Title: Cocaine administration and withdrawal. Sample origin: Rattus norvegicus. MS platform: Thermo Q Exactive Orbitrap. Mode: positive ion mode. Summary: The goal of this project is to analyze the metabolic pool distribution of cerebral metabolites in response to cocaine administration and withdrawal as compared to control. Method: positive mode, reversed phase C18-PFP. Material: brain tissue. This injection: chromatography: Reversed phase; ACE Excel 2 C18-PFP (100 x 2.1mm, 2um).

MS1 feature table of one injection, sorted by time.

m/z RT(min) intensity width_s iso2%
986.3 1.28 5.1e4 1 -
905.1 1.28 3.8e4 4 -
82.9 1.28 2.9e4 9 -
478.2 1.28 8.4e4 2 6
265.2 1.28 2.8e4 2 -
358.3 1.29 6.2e4 2 -
205.2 1.29 5.6e4 4 -
177.2 1.29 3.5e4 2 -
129.2 1.29 3.2e4 12 -
194.3 1.29 3.1e4 5 -
200.2 1.30 3.8e4 2 -
386.2 1.30 3.6e4 3 -
348.2 1.30 8.4e4 2 -
369.7 1.30 6.1e4 2 -
464.8 1.30 5.9e4 2 -
368.8 1.30 5.3e4 2 -
376.2 1.30 4.9e4 2 -
95.5 1.30 4.7e4 4 -
208.1 1.30 4.7e4 2 -
352.3 1.30 4.2e4 4 -
610.8 1.30 3.9e4 2 -
255.0 1.30 3.3e4 2 -
355.7 1.30 3.2e4 2 -
253.1 1.30 2.7e4 2 -
288.9 1.31 1.1e5 2 -
240.3 1.31 7.3e4 4 -
161.4 1.31 6.3e4 3 -
146.2 1.31 3.6e4 18 -
235.2 1.31 2.9e4 2 -
148.1 1.32 5.5e4 3 -
283.2 1.32 3.1e4 2 -
157.2 1.33 5.7e4 2 -
282.1 1.33 4.5e4 2 -
276.1 1.33 2.7e4 3 -
261.9 1.33 7.7e4 3 -
193.1 1.33 6.4e4 3 -
749.3 1.33 5.6e4 2 23
113.2 1.33 4.1e4 3 -
476.6 1.33 3.6e4 2 -
189.2 1.33 3.3e4 5 -
385.2 1.33 2.7e4 3 -
915.4 1.34 3.8e4 1 -
675.5 1.34 2.7e4 3 -
667.9 1.34 2.4e4 2 -
267.2 1.34 2.4e4 2 -
366.8 1.34 8.0e4 2 -
190.1 1.34 7.5e4 2 -
916.3 1.34 5.9e4 2 -
428.2 1.34 4.2e4 2 -
670.8 1.34 3.9e4 2 -
329.3 1.34 2.5e4 2 -
425.0 1.35 9.9e4 3 -
402.1 1.35 4.3e4 2 -
370.3 1.35 4.2e4 2 -
362.9 1.35 2.9e4 2 -
206.2 1.36 1.1e5 2 -
299.0 1.36 2.9e4 2 -
278.1 1.36 1.0e5 2 -
344.1 1.36 6.3e4 2 -
400.0 1.36 5.2e4 2 -
235.0 1.36 3.7e4 2 -
159.1 1.36 2.5e4 7 -
100.2 1.36 2.5e4 9 -
361.1 1.37 1.1e5 2 -
579.4 1.37 5.7e4 2 -
510.1 1.38 5.8e4 2 -
220.8 1.38 5.6e4 2 -
440.0 1.38 8.6e4 2 -
150.2 1.38 5.1e4 4 -
217.1 1.38 4.7e4 7 -
253.0 1.38 4.3e4 3 -
314.2 1.38 3.3e4 2 -
232.1 1.38 3.0e4 2 -
369.8 1.38 3.0e4 3 -
258.1 1.39 7.5e4 2 -
180.2 1.39 6.8e4 7 -
353.6 1.39 5.2e4 2 -
236.1 1.39 4.8e4 3 -
408.0 1.39 4.3e4 2 -
101.2 1.39 4.2e4 3 -
364.0 1.39 3.4e4 6 -
141.1 1.39 3.3e4 3 -
324.9 1.39 2.6e4 3 -
593.5 1.39 2.5e4 3 -
198.1 1.40 8.6e4 3 -
218.1 1.40 5.6e4 2 -
226.2 1.40 4.4e4 2 -
311.0 1.40 3.6e4 3 -
389.2 1.40 3.2e4 2 -
335.4 1.40 3.2e4 4 -
353.0 1.40 3.0e4 3 -
364.9 1.40 4.6e4 2 -
334.5 1.40 3.3e4 2 -
287.2 1.40 3.0e4 2 -
319.1 1.40 2.8e4 4 -
388.1 1.40 2.8e4 4 -
444.1 1.40 2.7e4 2 -
230.2 1.41 6.8e4 2 -
397.2 1.41 3.0e4 2 -
430.1 1.42 4.8e4 2 -
259.1 1.42 9.0e4 2 -
208.1 1.42 5.1e4 2 -
260.2 1.42 4.4e4 2 -
347.1 1.42 2.7e4 2 -
373.0 1.42 2.5e4 4 -
209.2 1.43 2.8e4 3 -
175.2 1.44 5.4e4 2 -
190.1 1.44 3.4e4 2 -
219.1 1.44 3.2e4 2 -
247.1 1.44 2.9e4 2 -
468.9 1.44 2.8e4 3 -
213.1 1.44 2.8e4 15 -
211.1 1.45 5.3e4 3 -
176.2 1.45 4.8e4 2 -
305.1 1.45 4.4e4 2 -
343.1 1.45 4.3e4 1 -
420.1 1.45 3.5e4 2 -
239.1 1.45 3.1e4 2 -
210.0 1.45 2.9e4 5 -
446.1 1.45 4.1e4 2 -
585.9 1.45 2.7e4 2 -
453.6 1.45 2.4e4 3 -
503.2 1.46 1.0e5 2 -
406.2 1.46 6.8e4 2 -
568.8 1.46 2.9e4 2 -
454.9 1.46 2.6e4 3 -
519.0 1.46 2.4e4 2 -
700.0 1.47 5.1e4 2 -
237.1 1.47 4.2e4 2 -
203.1 1.47 4.2e4 2 -
293.8 1.47 3.5e4 3 -
277.0 1.47 2.5e4 2 -
333.7 1.47 8.5e4 2 -
288.2 1.47 6.4e4 2 -
276.0 1.47 4.7e4 3 -
245.1 1.47 3.8e4 4 -
312.1 1.47 2.6e4 1 -
238.1 1.47 2.5e4 2 -
299.9 1.47 2.4e4 2 -
204.2 1.48 3.0e4 9 -
352.2 1.48 2.8e4 2 -
95.7 1.49 6.5e4 3 -
280.2 1.49 3.3e4 4 -
391.1 1.49 2.6e4 2 -
566.7 1.49 7.7e4 2 -
152.2 1.49 3.7e4 2 -
215.2 1.49 2.5e4 3 -
803.9 1.50 9.1e4 2 -
176.2 1.50 6.1e4 3 -
818.5 1.50 2.8e4 2 -
431.1 1.50 9.9e4 2 -
966.6 1.50 8.5e4 3 -
564.7 1.51 9.9e4 2 -
138.2 1.51 6.8e4 2 -
669.2 1.51 3.5e4 2 -
89.3 1.52 1.2e5 2 -
166.2 1.52 3.2e4 4 -
302.5 1.52 3.0e4 2 -
561.9 1.52 2.6e4 2 -
926.7 1.52 2.5e4 2 -
723.2 1.52 5.5e4 5 -
261.2 1.52 3.7e4 2 -
417.8 1.52 2.4e4 3 -
375.1 1.53 1.2e5 2 -
163.9 1.53 3.7e4 3 -
299.7 1.53 3.4e4 4 -
379.9 1.54 1.2e5 2 16
257.1 1.54 5.7e4 2 -
510.1 1.54 5.1e4 2 20
397.1 1.54 3.6e4 3 -
387.7 1.54 3.4e4 2 -
248.9 1.54 3.4e4 2 -
275.8 1.54 3.2e4 3 -
404.2 1.54 3.2e4 1 -
391.1 1.54 2.8e4 2 -
255.6 1.55 6.5e4 2 -
95.4 1.55 4.5e4 2 -
276.3 1.55 3.4e4 3 -
245.1 1.55 3.0e4 2 -
335.0 1.55 2.6e4 2 -
272.1 1.55 2.5e4 4 -
277.1 1.55 2.4e4 2 -
146.1 1.55 6.4e4 2 -
334.6 1.55 2.4e4 4 -
379.3 1.55 2.4e4 2 -
281.1 1.56 6.0e4 2 -
289.9 1.56 3.8e4 2 -
316.9 1.57 6.7e4 2 -
236.2 1.57 2.8e4 2 -
140.1 1.57 8.4e4 2 -
340.2 1.57 4.1e4 2 -
318.1 1.57 4.0e4 2 -
492.4 1.57 2.7e4 2 -
271.2 1.58 8.7e4 2 -
264.2 1.58 7.4e4 2 -
284.0 1.58 5.2e4 2 -
124.2 1.58 5.2e4 10 -
252.2 1.58 3.1e4 3 -
237.2 1.59 7.4e4 2 -
239.2 1.59 1.0e5 2 -
194.2 1.59 7.2e4 3 -
243.3 1.59 6.8e4 2 -
485.3 1.59 4.3e4 2 -
417.2 1.59 3.6e4 2 -
189.1 1.60 4.0e4 2 -
190.2 1.60 3.9e4 3 -
488.8 1.61 1.1e5 2 4
226.2 1.61 5.0e4 2 -
586.5 1.61 2.6e4 2 -
216.2 1.62 4.0e4 2 -
318.1 1.62 3.1e4 2 -
393.1 1.62 6.5e4 2 18
221.1 1.62 4.1e4 2 -
334.9 1.62 2.8e4 2 -
259.2 1.63 3.9e4 2 -
327.2 1.63 2.9e4 2 -
153.2 1.64 5.9e4 8 -
455.1 1.64 5.8e4 2 -
389.0 1.64 5.1e4 2 -
472.3 1.64 4.2e4 4 -
253.2 1.65 7.0e4 2 -
234.1 1.65 6.2e4 2 -
456.1 1.65 5.7e4 6 -
227.0 1.65 4.7e4 2 -
228.0 1.65 4.4e4 2 -
339.2 1.65 3.6e4 2 -
186.1 1.65 8.2e4 19 -
264.2 1.65 5.2e4 4 -
215.1 1.65 3.1e4 6 -
168.2 1.66 7.5e4 3 -
257.1 1.66 4.9e4 2 -
364.1 1.66 2.7e4 5 -
182.1 1.67 3.9e4 19 -
302.2 1.67 6.4e4 2 -
298.1 1.68 3.6e4 2 -
157.2 1.68 2.7e4 20 -
319.3 1.68 2.4e4 6 -
315.1 1.69 7.6e4 2 -
411.9 1.69 6.4e4 2 -
481.7 1.69 4.8e4 2 15
361.6 1.69 3.6e4 2 -
293.1 1.69 5.1e4 2 -
226.1 1.69 3.9e4 2 -
338.9 1.70 3.3e4 4 -
348.1 1.71 8.1e4 6 -
383.2 1.71 3.2e4 3 -
423.2 1.71 3.1e4 3 -
339.2 1.71 3.1e4 3 -
290.2 1.71 2.8e4 2 -
217.1 1.71 4.6e4 16 -
100.2 1.72 7.9e4 2 -
413.2 1.72 6.9e4 2 -
366.2 1.72 6.8e4 2 21
150.2 1.73 6.5e4 2 -
411.2 1.73 6.2e4 4 -
536.1 1.73 3.5e4 2 -
412.3 1.73 3.2e4 3 -
165.0 1.73 2.9e4 19 -
133.1 1.73 1.1e5 2 -
431.0 1.73 3.6e4 2 -
485.4 1.73 3.6e4 1 -
279.1 1.73 3.4e4 6 -
267.1 1.73 3.1e4 2 -
505.1 1.73 2.7e4 3 -
269.1 1.74 8.9e4 2 -
95.5 1.76 6.7e4 5 -
301.0 1.76 8.2e4 2 -
283.0 1.76 5.4e4 2 -
265.8 1.76 5.3e4 2 -
223.2 1.76 4.1e4 7 -
346.1 1.77 6.1e4 8 -
216.2 1.77 4.3e4 3 -
247.2 1.78 3.4e4 2 -
250.2 1.79 8.9e4 2 -
201.0 1.79 6.1e4 2 -
220.1 1.79 5.6e4 3 -
184.1 1.79 5.5e4 2 -
202.0 1.79 5.0e4 19 -
357.9 1.79 4.6e4 2 -
226.1 1.79 3.2e4 2 -
228.1 1.79 4.3e4 2 -
455.1 1.79 3.6e4 3 -
290.1 1.80 3.6e4 2 27
177.0 1.80 3.4e4 4 -
423.9 1.80 2.8e4 4 -
222.2 1.81 3.2e4 6 -
237.1 1.81 2.5e4 2 -
203.1 1.81 2.5e4 5 -
333.1 1.82 4.2e4 2 -
105.2 1.82 3.5e4 20 -
385.0 1.82 4.9e4 3 -
354.1 1.82 2.7e4 3 -
257.1 1.83 8.1e4 2 -
185.2 1.83 6.7e4 5 -
204.1 1.83 3.9e4 6 -
103.2 1.83 3.3e4 40 -
214.1 1.83 2.6e4 3 -
145.2 1.84 9.9e4 20 -
161.1 1.84 4.1e4 7 -
264.1 1.84 4.0e4 2 -
324.1 1.85 4.3e4 2 -
231.1 1.85 2.5e4 3 -
586.7 1.85 9.4e4 2 4
532.5 1.85 5.8e4 2 -
218.1 1.85 5.0e4 2 -
403.9 1.85 3.2e4 2 -
233.1 1.85 2.6e4 6 -
492.7 1.85 2.4e4 2 -
83.0 1.86 3.1e4 5 -
287.1 1.86 3.0e4 3 -
144.3 1.86 7.8e4 2 -
234.0 1.86 7.3e4 2 -
128.3 1.86 6.4e4 2 -
305.0 1.86 2.6e4 2 -
400.0 1.86 2.5e4 2 -
243.4 1.87 1.0e5 2 -
171.1 1.87 3.7e4 21 -
259.2 1.87 3.4e4 2 -
264.1 1.88 5.3e4 3 -
302.2 1.88 3.6e4 2 -
485.4 1.88 3.0e4 2 -
521.5 1.88 3.5e4 3 -
206.8 1.88 3.1e4 2 -
225.9 1.89 7.7e4 2 -
265.0 1.89 4.6e4 2 -
100.2 1.89 4.2e4 5 -
296.9 1.89 3.3e4 3 -
416.1 1.89 2.8e4 3 -
113.2 1.89 2.5e4 21 -
333.9 1.89 2.4e4 3 -
311.2 1.90 8.4e4 2 -
246.2 1.90 4.8e4 2 -
525.8 1.90 4.1e4 2 -
299.2 1.90 3.2e4 3 -
527.1 1.90 2.9e4 3 -
147.1 1.90 2.5e4 20 -
681.9 1.91 7.9e4 2 13
384.0 1.91 5.7e4 2 -
370.1 1.91 5.5e4 3 -
354.2 1.91 3.8e4 2 -
303.1 1.91 3.7e4 3 -
269.2 1.91 4.3e4 2 -
628.7 1.91 4.0e4 3 -
404.2 1.91 3.3e4 4 -
262.1 1.91 2.6e4 2 -
245.1 1.91 2.6e4 2 -
629.6 1.92 4.8e4 2 -
203.1 1.92 3.1e4 2 -
216.2 1.92 2.6e4 9 -
439.1 1.92 2.4e4 2 -
221.1 1.93 5.5e4 4 -
436.1 1.93 3.3e4 2 -
503.7 1.93 2.9e4 5 -
160.2 1.93 2.7e4 18 -
418.1 1.93 1.0e5 2 -
629.2 1.93 3.6e4 4 -
690.3 1.93 3.5e4 3 -
478.9 1.93 2.4e4 3 -
257.1 1.94 9.1e4 2 -
385.0 1.94 6.9e4 2 -
429.3 1.94 6.1e4 3 -
315.1 1.94 3.2e4 2 -
378.1 1.94 2.5e4 5 -
551.0 1.95 7.8e4 2 -
389.1 1.96 8.4e4 2 -
352.1 1.96 6.8e4 7 -
194.2 1.96 5.0e4 2 -
347.9 1.96 4.2e4 4 -
535.9 1.96 2.5e4 3 -
227.0 1.96 6.9e4 2 -
209.2 1.96 3.5e4 15 -
477.9 1.96 2.8e4 3 -
347.6 1.96 2.5e4 4 -
463.9 1.97 4.4e4 2 -
537.9 1.97 3.0e4 3 -
542.3 1.97 2.5e4 2 -
343.1 1.97 2.5e4 2 -
195.1 1.98 1.0e5 8 -
382.2 1.98 9.2e4 2 -
501.2 1.98 4.8e4 2 -
189.2 1.98 4.5e4 2 -
226.2 1.98 3.5e4 3 -
448.6 1.98 2.7e4 3 -
467.6 1.98 6.2e4 2 15
622.8 1.98 4.2e4 3 -
219.2 1.98 4.1e4 2 -
681.9 1.98 4.0e4 2 -
449.0 1.98 3.4e4 3 -
298.1 1.98 3.4e4 3 -
281.2 1.98 2.9e4 2 -
351.5 1.98 2.5e4 2 -
499.2 1.98 2.4e4 2 -
234.1 1.99 4.1e4 8 -
623.4 1.99 3.0e4 3 -
667.0 2.00 3.9e4 2 -
249.2 2.01 9.6e4 9 -
434.9 2.01 7.8e4 2 10
532.3 2.01 7.7e4 2 19
165.0 2.01 3.9e4 4 -
155.2 2.01 3.2e4 19 -
